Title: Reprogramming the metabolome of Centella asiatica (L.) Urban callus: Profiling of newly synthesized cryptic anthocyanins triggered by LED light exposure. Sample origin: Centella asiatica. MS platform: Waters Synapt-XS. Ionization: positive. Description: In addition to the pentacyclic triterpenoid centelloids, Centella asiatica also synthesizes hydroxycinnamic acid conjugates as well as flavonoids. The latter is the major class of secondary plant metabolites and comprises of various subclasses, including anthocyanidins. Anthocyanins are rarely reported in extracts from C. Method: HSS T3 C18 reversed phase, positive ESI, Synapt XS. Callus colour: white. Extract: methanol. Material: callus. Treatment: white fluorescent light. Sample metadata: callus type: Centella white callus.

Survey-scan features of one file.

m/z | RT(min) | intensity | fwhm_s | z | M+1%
576.560 | 15.26 | 7.2e2 | 34 | 1 | 28
892.655 | 15.26 | 2.6e2 | 1 | - | -
360.271 | 15.26 | 2.2e2 | 4 | - | -
936.620 | 15.26 | 2.4e2 | 2 | - | -
892.623 | 15.26 | 2.3e2 | 3 | - | -
848.574 | 15.26 | 2.9e2 | 3 | - | -
297.270 | 15.26 | 2.3e2 | 3 | - | -
892.606 | 15.27 | 2.9e2 | 2 | 1 | 45
897.575 | 15.27 | 2.6e2 | 4 | 1 | 79
804.569 | 15.27 | 3.2e2 | 2 | 1 | 46
848.599 | 15.27 | 4.1e2 | 3 | 1 | 45
711.555 | 15.27 | 2.7e2 | 8 | - | -
804.557 | 15.27 | 2.7e2 | 3 | 1 | 67
599.578 | 15.27 | 2.3e2 | 2 | - | -
853.568 | 15.28 | 2.6e2 | 3 | 1 | 54
760.532 | 15.28 | 3.5e2 | 2 | 1 | 47
809.517 | 15.28 | 3.2e2 | 3 | - | -
809.541 | 15.28 | 2.9e2 | 2 | - | -
716.509 | 15.28 | 2.6e2 | 3 | - | -
804.588 | 15.28 | 2.2e2 | 3 | - | -
728.577 | 15.29 | 2.2e2 | 1 | - | -
760.515 | 15.29 | 2.1e2 | 3 | - | -
704.591 | 15.29 | 3.9e2 | 9 | - | -
765.488 | 15.29 | 3.2e2 | 2 | 1 | 55
677.445 | 15.29 | 2.2e2 | 4 | 1 | 63
721.448 | 15.29 | 3.4e2 | 1 | 1 | 63
721.464 | 15.29 | 3.3e2 | 3 | 1 | 59
672.474 | 15.29 | 2.7e2 | 3 | - | -
711.575 | 15.30 | 3.3e2 | 8 | - | -
760.540 | 15.30 | 2.8e2 | 5 | - | -
190.066 | 15.30 | 2.6e2 | 1 | - | -
633.399 | 15.30 | 2.4e2 | 2 | 1 | 41
302.174 | 15.30 | 3.6e2 | 3 | - | -
677.426 | 15.30 | 3.0e2 | 3 | - | -
297.270 | 15.30 | 2.3e2 | 3 | - | -
628.442 | 15.30 | 2.2e2 | 3 | - | -
343.203 | 15.32 | 2.5e2 | 2 | - | -
301.102 | 15.33 | 2.3e2 | 2 | - | -
280.122 | 15.34 | 3.2e2 | 13 | - | -
354.316 | 15.34 | 7.5e2 | 12 | - | -
225.157 | 15.34 | 2.6e2 | 13 | - | -
710.531 | 15.34 | 2.6e2 | 2 | - | -
207.142 | 15.34 | 2.4e2 | 2 | - | -
733.541 | 15.35 | 3.3e2 | 5 | - | -
710.550 | 15.35 | 4.2e2 | 8 | - | -
342.132 | 15.35 | 3.9e2 | 20 | - | -
389.233 | 15.35 | 2.2e2 | 3 | - | -
283.289 | 15.36 | 3.5e2 | 6 | - | -
297.269 | 15.36 | 2.9e2 | 3 | - | -
599.553 | 15.36 | 3.1e2 | 3 | - | -
687.559 | 15.36 | 3.0e2 | 27 | - | -
201.214 | 15.36 | 2.5e2 | 2 | - | -
389.226 | 15.36 | 2.1e2 | 2 | - | -
704.572 | 15.37 | 2.4e2 | 7 | - | -
283.286 | 15.37 | 2.5e2 | 5 | - | -
217.124 | 15.37 | 2.7e2 | 5 | - | -
267.293 | 15.38 | 2.5e2 | 3 | - | -
280.119 | 15.38 | 3.3e2 | 4 | - | -
733.547 | 15.38 | 2.9e2 | 2 | - | -
577.568 | 15.38 | 2.6e2 | 4 | - | -
687.575 | 15.38 | 2.2e2 | 5 | - | -
228.251 | 15.38 | 2.8e2 | 3 | - | -
269.282 | 15.38 | 2.6e2 | 2 | - | -
207.146 | 15.39 | 2.2e2 | 7 | - | -
242.306 | 15.40 | 3.7e2 | 17 | - | -
599.580 | 15.40 | 2.5e2 | 1 | - | -
199.197 | 15.41 | 2.5e2 | 3 | - | -
733.562 | 15.41 | 2.2e2 | 2 | - | -
733.538 | 15.42 | 3.4e2 | 3 | - | -
576.555 | 15.43 | 5.9e2 | 2 | - | -
733.548 | 15.43 | 4.2e2 | 5 | - | -
199.199 | 15.43 | 2.3e2 | 2 | - | -
207.143 | 15.44 | 3.1e2 | 10 | - | -
557.365 | 15.45 | 3.9e2 | 2 | - | -
217.126 | 15.45 | 3.1e2 | 8 | - | -
354.317 | 15.47 | 7.0e2 | 20 | - | -
704.590 | 15.47 | 4.3e2 | 5 | 1 | 45
230.162 | 15.47 | 4.0e2 | 20 | - | -
267.291 | 15.47 | 2.6e2 | 5 | - | -
711.553 | 15.47 | 3.4e2 | 14 | - | -
229.162 | 15.48 | 5.6e2 | 33 | - | -
360.276 | 15.48 | 2.4e2 | 6 | - | -
600.555 | 15.48 | 2.3e2 | 2 | - | -
280.123 | 15.49 | 3.0e2 | 7 | - | -
242.305 | 15.50 | 3.6e2 | 4 | - | -
731.529 | 15.50 | 2.1e2 | 11 | - | -
687.546 | 15.50 | 2.3e2 | 2 | 1 | 46
226.178 | 15.51 | 3.6e2 | 2 | - | -
226.181 | 15.51 | 5.0e2 | 2 | - | -
733.541 | 15.51 | 3.6e2 | 4 | - | -
601.570 | 15.51 | 2.5e2 | 22 | - | -
158.111 | 15.51 | 2.4e2 | 14 | - | -
355.320 | 15.51 | 2.2e2 | 4 | - | -
327.280 | 15.52 | 7.0e2 | 2 | 1 | 19
301.100 | 15.52 | 2.5e2 | 6 | - | -
165.129 | 15.53 | 7.1e2 | 59 | - | -
731.519 | 15.53 | 2.1e2 | 4 | - | -
710.530 | 15.54 | 3.0e2 | 2 | - | -
371.310 | 15.54 | 2.9e2 | 3 | - | -
342.134 | 15.55 | 3.4e2 | 3 | - | -
